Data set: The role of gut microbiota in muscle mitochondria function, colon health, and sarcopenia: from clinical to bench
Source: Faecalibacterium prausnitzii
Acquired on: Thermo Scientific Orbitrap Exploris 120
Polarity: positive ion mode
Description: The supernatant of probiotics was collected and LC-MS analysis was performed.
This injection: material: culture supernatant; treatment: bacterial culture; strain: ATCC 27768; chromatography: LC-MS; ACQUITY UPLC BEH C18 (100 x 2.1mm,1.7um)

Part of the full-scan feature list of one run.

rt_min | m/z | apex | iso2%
4.61 | 459.3 | 2.3e5 | -
4.62 | 487.2 | 6.2e5 | -
4.62 | 566.2 | 5.2e5 | -
4.62 | 648.2 | 5.1e5 | -
4.62 | 325.1 | 4.8e5 | -
4.62 | 253.6 | 4.2e5 | -
4.62 | 705.3 | 3.6e5 | -
4.62 | 496.3 | 3.4e5 | -
4.62 | 816.9 | 3.0e5 | -
4.62 | 436.6 | 3.0e5 | -
4.62 | 378.7 | 2.7e5 | -
4.62 | 679.3 | 2.4e5 | -
4.62 | 749.3 | 2.4e5 | -
4.62 | 357.7 | 2.4e5 | -
4.62 | 436.9 | 2.3e5 | -
4.62 | 1030.9 | 2.1e5 | -
4.62 | 572.6 | 1.9e5 | -
4.62 | 222.6 | 1.9e5 | -
4.63 | 623.2 | 2.4e6 | 8
4.63 | 396.2 | 2.2e6 | 10
4.63 | 817.4 | 1.5e6 | -
4.63 | 817.9 | 1.2e6 | -
4.63 | 396.7 | 1.0e6 | -
4.63 | 909.4 | 6.4e5 | -
4.63 | 447.3 | 5.0e5 | -
4.63 | 600.3 | 3.2e5 | -
4.63 | 229.6 | 3.2e5 | -
4.63 | 447.8 | 2.6e5 | -
4.63 | 503.3 | 2.3e5 | -
4.63 | 613.2 | 2.1e5 | -
4.63 | 828.4 | 2.0e5 | -
4.64 | 507.3 | 9.4e5 | -
4.64 | 1010.4 | 6.2e5 | -
4.64 | 1009.9 | 5.3e5 | -
4.64 | 335.2 | 5.3e5 | -
4.64 | 750.3 | 5.1e5 | -
4.64 | 755.3 | 2.8e5 | -
4.64 | 961.9 | 2.6e5 | -
4.64 | 427.2 | 2.4e5 | -
4.64 | 962.4 | 2.1e5 | -
